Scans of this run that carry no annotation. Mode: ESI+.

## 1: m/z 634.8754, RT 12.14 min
159.046 / 26
159.199 / 20
191.167 / 13
227.070 / 100
331.395 / 28
345.327 / 15
357.393 / 33
358.395 / 27
363.114 / 81
411.412 / 30
431.136 / 54
432.138 / 30
455.377 / 16
499.154 / 23
500.196 / 15
532.149 / 13
555.747 / 13
569.615 / 33
609.412 / 17
616.869 / 13
631.814 / 16
632.651 / 16

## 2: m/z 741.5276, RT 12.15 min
159.048 / 11
195.161 / 9
227.067 / 13
266.105 / 9
445.509 / 7
486.549 / 6
508.604 / 8
569.749 / 22
570.748 / 12
603.784 / 7
606.218 / 11
638.829 / 11
655.828 / 100
656.837 / 61
657.841 / 14
663.834 / 8
675.802 / 7
678.865 / 10
680.871 / 12
681.862 / 7
713.908 / 9
738.895 / 8

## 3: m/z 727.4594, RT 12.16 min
136.159 / 26
165.175 / 24
244.267 / 29
261.279 / 24
295.340 / 26
302.300 / 23
328.368 / 21
336.357 / 23
349.384 / 100
494.497 / 23
499.509 / 38
519.629 / 23
611.702 / 26
613.734 / 26
657.702 / 23
657.837 / 54
659.963 / 22
685.788 / 37
723.867 / 30
724.893 / 32
725.799 / 29
725.932 / 56

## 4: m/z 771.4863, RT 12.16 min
159.046 / 45
189.224 / 23
225.182 / 20
227.071 / 100
227.248 / 22
230.216 / 22
266.103 / 35
331.359 / 19
363.117 / 51
363.160 / 20
364.128 / 18
431.134 / 69
494.831 / 19
499.156 / 60
500.165 / 22
567.183 / 33
633.765 / 19
635.201 / 48
703.244 / 20
768.941 / 41
769.904 / 33
769.951 / 24

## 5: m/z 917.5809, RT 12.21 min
227.069 / 83
494.834 / 93
495.828 / 57
496.829 / 27
503.501 / 60
520.514 / 26
537.517 / 37
538.535 / 44
551.550 / 89
552.553 / 44
565.538 / 57
579.559 / 100
580.560 / 25
583.510 / 28
612.428 / 26
621.589 / 48
625.542 / 44
638.650 / 25
639.619 / 79
640.613 / 54
641.641 / 31
900.030 / 29

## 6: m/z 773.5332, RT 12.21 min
108.138 / 14
159.047 / 36
215.215 / 11
227.070 / 79
227.113 / 10
301.305 / 11
324.344 / 11
349.380 / 60
351.386 / 12
375.445 / 15
376.441 / 10
431.137 / 50
448.549 / 11
494.824 / 24
499.168 / 21
567.183 / 13
575.805 / 11
635.212 / 11
641.304 / 10
746.936 / 11
770.034 / 11
771.888 / 100

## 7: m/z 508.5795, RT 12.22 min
133.058 / 31
176.821 / 38
305.122 / 38
308.698 / 31
354.111 / 30
370.303 / 30
405.331 / 32
437.463 / 100
437.663 / 46
438.462 / 50
439.464 / 29
441.493 / 44
441.527 / 72
442.530 / 82
443.538 / 65
448.133 / 38
472.057 / 32
487.085 / 34
505.588 / 85
505.691 / 37
505.795 / 35
506.827 / 79

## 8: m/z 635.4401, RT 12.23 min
107.107 / 8
159.050 / 22
168.174 / 6
227.068 / 36
228.072 / 11
277.322 / 7
295.088 / 10
331.396 / 31
357.384 / 10
363.114 / 30
364.119 / 9
411.402 / 100
412.406 / 20
413.421 / 6
431.140 / 20
520.850 / 6
523.600 / 8
569.619 / 16
601.718 / 6
632.594 / 7
632.815 / 8
633.827 / 8

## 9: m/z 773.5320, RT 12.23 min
159.048 / 30
173.198 / 12
226.978 / 12
227.068 / 51
228.068 / 14
338.408 / 12
349.380 / 65
350.381 / 35
363.121 / 28
375.448 / 14
391.475 / 14
431.134 / 39
494.823 / 32
499.157 / 43
499.194 / 14
500.432 / 12
567.176 / 14
635.211 / 14
706.889 / 16
725.550 / 12
769.966 / 14
771.884 / 100

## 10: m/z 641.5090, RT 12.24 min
111.102 / 7
122.160 / 15
156.157 / 9
183.178 / 8
186.200 / 7
260.306 / 8
301.305 / 7
345.327 / 7
363.331 / 8
363.400 / 26
391.400 / 9
438.179 / 8
462.240 / 7
554.364 / 7
573.806 / 8
610.759 / 7
617.170 / 7
620.646 / 7
624.659 / 7
638.815 / 8
639.739 / 100
639.830 / 12

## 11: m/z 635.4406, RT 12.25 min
122.159 / 10
159.044 / 37
214.203 / 10
227.067 / 47
256.074 / 10
285.201 / 8
331.393 / 55
332.400 / 11
351.436 / 9
363.110 / 54
411.400 / 100
412.403 / 38
413.401 / 17
431.135 / 40
493.578 / 9
499.151 / 15
523.575 / 15
524.578 / 11
553.582 / 8
569.606 / 11
632.818 / 10
633.795 / 9

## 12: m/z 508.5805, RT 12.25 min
98.123 / 43
135.075 / 36
229.060 / 50
266.091 / 39
267.326 / 46
303.352 / 51
379.442 / 35
381.379 / 39
409.350 / 37
421.429 / 38
424.450 / 41
437.392 / 37
437.451 / 52
438.460 / 75
439.169 / 38
441.514 / 100
457.066 / 42
469.569 / 64
475.707 / 36
505.562 / 46
506.713 / 36
506.790 / 43

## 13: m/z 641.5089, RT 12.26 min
130.054 / 7
139.144 / 8
165.176 / 7
215.256 / 9
219.248 / 6
223.239 / 7
259.150 / 6
305.321 / 6
363.397 / 15
455.518 / 6
513.546 / 8
559.536 / 6
573.759 / 6
574.616 / 13
577.684 / 7
597.770 / 6
611.719 / 7
612.236 / 7
638.783 / 6
638.822 / 9
638.948 / 6
639.728 / 100

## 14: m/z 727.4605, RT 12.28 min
159.045 / 22
173.168 / 30
197.131 / 23
232.254 / 23
244.066 / 24
247.254 / 25
289.280 / 24
305.360 / 23
327.355 / 26
349.371 / 32
379.396 / 23
387.361 / 22
405.357 / 24
433.514 / 28
567.164 / 27
593.784 / 28
631.870 / 25
657.687 / 27
685.772 / 100
686.773 / 46
705.144 / 25
725.907 / 67

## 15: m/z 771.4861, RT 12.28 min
108.131 / 19
159.042 / 27
227.062 / 100
257.287 / 19
277.316 / 16
349.368 / 34
363.097 / 63
431.124 / 17
443.392 / 18
447.535 / 29
463.541 / 18
499.141 / 79
567.167 / 42
613.402 / 18
635.177 / 44
635.186 / 33
657.787 / 18
730.902 / 18
739.087 / 18
767.910 / 24
768.969 / 22
769.905 / 26

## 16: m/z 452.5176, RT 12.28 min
188.181 / 78
315.116 / 59
315.307 / 45
327.293 / 92
382.379 / 49
385.327 / 49
385.380 / 54
401.978 / 61
413.465 / 100
415.887 / 55
450.461 / 53
450.520 / 50
450.680 / 58

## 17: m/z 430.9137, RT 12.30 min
159.038 / 11
227.061 / 100
228.068 / 6
295.081 / 6
363.097 / 8
429.384 / 5

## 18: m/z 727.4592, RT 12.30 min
91.017 / 26
127.041 / 37
227.060 / 45
248.293 / 27
299.340 / 30
326.331 / 29
334.365 / 26
349.365 / 75
350.373 / 43
469.503 / 26
493.575 / 43
518.615 / 29
657.820 / 32
661.838 / 35
683.834 / 28
685.764 / 100
686.768 / 66
700.928 / 25
723.848 / 30
724.842 / 35
725.873 / 53
725.929 / 31

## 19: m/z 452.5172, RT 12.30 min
99.129 / 53
199.197 / 42
211.231 / 48
293.307 / 64
305.320 / 49
368.964 / 56
373.347 / 45
384.430 / 65
385.363 / 44
393.399 / 48
409.448 / 48
413.466 / 100
419.456 / 64
422.678 / 42
437.441 / 41
450.424 / 60
450.479 / 69
450.910 / 42

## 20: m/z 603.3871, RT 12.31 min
119.145 / 36
122.151 / 56
123.154 / 39
159.044 / 44
227.069 / 35
261.272 / 34
266.090 / 62
317.369 / 34
331.380 / 35
345.398 / 39
363.113 / 45
437.287 / 34
437.441 / 37
475.547 / 35
529.518 / 37
592.313 / 36
600.628 / 62
600.801 / 44
601.600 / 37
601.636 / 100
601.757 / 82
601.792 / 46

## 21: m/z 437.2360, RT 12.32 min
141.943 / 37
167.118 / 27
172.202 / 50
174.161 / 31
184.972 / 41
207.169 / 30
233.096 / 39
275.232 / 30
301.316 / 30
315.308 / 35
321.020 / 30
358.774 / 35
371.337 / 49
371.407 / 31
373.338 / 39
389.354 / 31
390.364 / 33
434.415 / 47
434.491 / 100
435.370 / 34
435.428 / 31
435.503 / 29

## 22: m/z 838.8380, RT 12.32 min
209.144 / 20
227.060 / 100
295.082 / 14
295.302 / 12
363.101 / 31
365.112 / 11
431.121 / 22
433.507 / 12
443.543 / 11
467.340 / 13
499.135 / 14
500.155 / 11
567.157 / 45
635.178 / 16
703.201 / 26
771.850 / 20
771.929 / 13
835.892 / 13
835.951 / 14
835.993 / 24
836.047 / 15
836.989 / 15

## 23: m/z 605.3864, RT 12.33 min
91.017 / 9
122.156 / 8
134.055 / 9
135.066 / 10
149.165 / 9
159.039 / 17
173.214 / 9
227.061 / 16
260.214 / 9
266.139 / 8
269.337 / 9
281.151 / 9
331.379 / 11
403.169 / 10
437.424 / 9
469.558 / 9
470.145 / 9
523.821 / 9
542.062 / 10
546.756 / 11
595.508 / 11
603.676 / 100

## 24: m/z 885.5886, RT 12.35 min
227.066 / 8
266.094 / 9
494.812 / 10
532.507 / 8
533.518 / 70
534.523 / 29
535.523 / 13
548.498 / 12
549.518 / 21
550.524 / 13
559.516 / 10
563.542 / 8
577.513 / 9
591.553 / 32
592.555 / 10
593.552 / 11
606.583 / 66
607.590 / 89
608.581 / 33
609.571 / 100
610.577 / 36
815.916 / 9

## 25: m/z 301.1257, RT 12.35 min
120.907 / 46
231.178 / 68
233.091 / 53
283.319 / 80
284.319 / 58
298.241 / 49
299.258 / 51
299.348 / 100

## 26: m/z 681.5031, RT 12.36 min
122.160 / 29
131.147 / 31
257.277 / 28
273.312 / 31
351.400 / 33
363.103 / 31
455.442 / 46
456.446 / 31
495.514 / 35
535.700 / 39
557.686 / 57
568.631 / 48
589.768 / 30
613.642 / 53
615.793 / 28
633.711 / 29
663.789 / 45
667.855 / 65
678.714 / 36
678.791 / 59
679.800 / 100
679.878 / 88

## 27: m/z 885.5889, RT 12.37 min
227.066 / 33
421.454 / 9
494.820 / 23
521.517 / 9
533.526 / 53
534.531 / 20
548.525 / 15
549.528 / 13
550.530 / 19
560.519 / 8
584.186 / 9
591.564 / 26
592.565 / 18
606.592 / 59
607.602 / 100
608.603 / 52
609.585 / 58
610.589 / 31
611.598 / 12
815.934 / 14
882.051 / 10
884.044 / 11

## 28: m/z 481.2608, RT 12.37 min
103.105 / 25
105.124 / 31
137.168 / 28
149.098 / 30
218.244 / 31
221.232 / 31
293.280 / 28
338.417 / 29
342.339 / 29
344.316 / 25
383.426 / 30
411.442 / 26
413.487 / 46
441.518 / 100
442.523 / 51
443.531 / 41
455.467 / 28
478.660 / 27
478.775 / 50
479.497 / 42
479.569 / 28
479.674 / 30

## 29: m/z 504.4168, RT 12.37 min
160.093 / 23
199.196 / 23
209.221 / 40
233.101 / 23
238.284 / 21
270.135 / 22
285.335 / 25
295.325 / 22
298.174 / 24
305.167 / 24
321.035 / 29
322.027 / 24
333.289 / 25
389.053 / 25
437.460 / 100
438.489 / 23
485.125 / 22
501.485 / 23
501.572 / 37
501.677 / 27
501.781 / 41
502.605 / 24

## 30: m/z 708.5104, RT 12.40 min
200.253 / 7
227.071 / 9
306.307 / 7
321.326 / 11
371.342 / 6
427.089 / 8
439.427 / 17
440.434 / 11
481.522 / 7
495.517 / 100
495.825 / 8
496.523 / 22
551.608 / 51
552.611 / 21
607.702 / 20
608.707 / 9
609.711 / 7
663.791 / 52
664.795 / 31
665.809 / 13
705.870 / 10
706.870 / 10

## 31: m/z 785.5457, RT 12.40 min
122.159 / 100
123.160 / 10
159.047 / 5
227.064 / 11
356.346 / 6
431.132 / 5
496.527 / 5
499.154 / 7
516.152 / 8
519.610 / 5
581.352 / 6
584.167 / 6
587.569 / 6
713.759 / 5
720.205 / 8
742.740 / 6
762.895 / 6
781.919 / 5
782.950 / 5
783.226 / 6
783.949 / 5
784.022 / 6

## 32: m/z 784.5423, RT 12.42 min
82.998 / 7
105.129 / 5
106.121 / 5
107.129 / 6
107.145 / 6
122.084 / 5
122.158 / 100
123.161 / 14
162.098 / 5
227.065 / 12
363.114 / 6
363.402 / 6
412.130 / 5
516.151 / 12
584.161 / 5
631.795 / 5
663.788 / 5
716.807 / 5
780.956 / 6
781.936 / 9
782.910 / 8
782.962 / 6

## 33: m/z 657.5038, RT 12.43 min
109.082 / 34
122.161 / 32
155.125 / 36
217.029 / 53
228.257 / 34
230.246 / 34
279.286 / 32
315.123 / 33
318.115 / 32
377.414 / 34
382.169 / 33
399.037 / 34
431.147 / 42
439.429 / 37
514.571 / 42
523.085 / 32
531.630 / 51
579.251 / 32
624.159 / 38
654.755 / 33
654.834 / 42
655.827 / 100

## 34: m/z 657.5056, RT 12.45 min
159.048 / 50
170.169 / 53
227.063 / 61
252.999 / 91
305.324 / 86
320.392 / 52
371.341 / 53
400.432 / 48
431.134 / 60
455.061 / 57
494.814 / 49
495.545 / 50
521.089 / 52
523.554 / 58
591.622 / 51
621.204 / 73
640.922 / 55
653.795 / 50
654.711 / 64
654.846 / 100
655.705 / 61
655.866 / 70

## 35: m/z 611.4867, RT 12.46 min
130.046 / 48
149.134 / 60
159.037 / 54
215.190 / 59
227.063 / 100
301.122 / 76
319.260 / 59
337.340 / 45
355.250 / 62
494.770 / 54
526.555 / 48
540.637 / 48
545.596 / 48
547.722 / 46
593.410 / 56
608.568 / 45
608.692 / 88
608.806 / 52
609.677 / 85
609.753 / 46
609.901 / 54
609.974 / 48

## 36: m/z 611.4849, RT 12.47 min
69.901 / 40
130.051 / 41
159.043 / 39
172.192 / 32
227.061 / 100
251.149 / 38
253.004 / 33
255.076 / 37
271.305 / 32
309.330 / 36
355.436 / 41
406.142 / 34
448.116 / 39
475.171 / 44
476.230 / 40
495.803 / 33
512.669 / 37
513.684 / 37
578.523 / 36
606.931 / 36
609.684 / 59
609.793 / 56

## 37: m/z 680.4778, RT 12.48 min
201.048 / 7
219.132 / 6
335.371 / 5
383.330 / 10
439.414 / 31
440.414 / 6
461.257 / 5
495.506 / 89
496.510 / 29
497.515 / 6
551.594 / 56
552.592 / 15
553.603 / 6
607.682 / 19
608.681 / 10
609.691 / 5
613.627 / 10
613.640 / 9
663.773 / 100
664.779 / 42
665.772 / 22
678.807 / 7

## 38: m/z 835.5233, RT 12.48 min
144.157 / 7
159.041 / 5
171.141 / 8
173.162 / 100
174.167 / 10
175.207 / 8
176.230 / 7
227.061 / 59
291.304 / 5
363.096 / 21
371.347 / 5
380.097 / 11
431.125 / 8
431.180 / 6
526.483 / 5
567.160 / 22
631.760 / 5
635.181 / 19
685.774 / 7
703.200 / 18
705.189 / 5
802.991 / 5

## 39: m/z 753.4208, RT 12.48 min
94.109 / 13
94.127 / 8
159.040 / 22
227.063 / 24
266.088 / 9
295.082 / 15
297.234 / 9
369.321 / 8
371.351 / 9
372.349 / 8
425.487 / 9
500.151 / 8
607.730 / 10
683.762 / 11
685.765 / 100
686.766 / 59
687.765 / 20
707.872 / 10
711.662 / 9
750.918 / 9
751.840 / 13
751.876 / 24

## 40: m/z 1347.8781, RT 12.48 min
685.765 / 100
686.768 / 45
687.772 / 18
688.786 / 4

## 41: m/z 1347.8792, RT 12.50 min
227.061 / 7
334.368 / 4
601.366 / 4
635.178 / 5
685.764 / 100
686.766 / 63
687.772 / 21
688.770 / 4
742.229 / 4
991.479 / 4

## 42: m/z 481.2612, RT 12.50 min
133.048 / 56
141.114 / 49
149.097 / 66
227.065 / 54
233.090 / 60
233.194 / 55
277.280 / 56
283.221 / 50
289.072 / 59
293.304 / 76
356.350 / 49
371.323 / 67
417.827 / 57
441.502 / 100
450.453 / 51
456.961 / 65
474.449 / 61
475.117 / 48
478.457 / 46
478.503 / 56
478.748 / 82
479.485 / 66

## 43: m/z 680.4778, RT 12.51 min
227.064 / 22
252.124 / 7
363.354 / 7
438.341 / 5
439.415 / 26
440.412 / 20
441.419 / 7
473.115 / 5
495.503 / 82
496.508 / 16
497.512 / 10
551.595 / 25
552.605 / 19
553.597 / 11
607.689 / 12
608.678 / 8
663.770 / 100
664.776 / 32
664.834 / 6
665.774 / 16
666.775 / 6
678.797 / 8

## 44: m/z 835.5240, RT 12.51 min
54.935 / 4
159.040 / 7
172.150 / 4
173.162 / 100
174.166 / 10
176.229 / 8
227.060 / 49
227.095 / 5
228.068 / 7
245.042 / 4
272.042 / 4
363.099 / 14
431.117 / 7
470.176 / 4
492.169 / 4
499.140 / 6
567.159 / 20
635.179 / 16
664.174 / 5
686.763 / 8
703.203 / 23
771.217 / 5

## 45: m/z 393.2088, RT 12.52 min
135.106 / 5
158.966 / 16
216.928 / 4
226.954 / 4
271.089 / 5
271.144 / 5
325.128 / 5
325.269 / 4
347.053 / 6
353.178 / 9
391.200 / 5
391.259 / 4
393.209 / 100

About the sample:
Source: Cyanobacteria
Acquired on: maXis
Preparation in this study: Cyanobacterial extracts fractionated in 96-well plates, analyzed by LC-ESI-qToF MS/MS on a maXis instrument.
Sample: method: LC-ESI-qToF MS/MS, maXis
Dataset: Cyanobacteria
Accession: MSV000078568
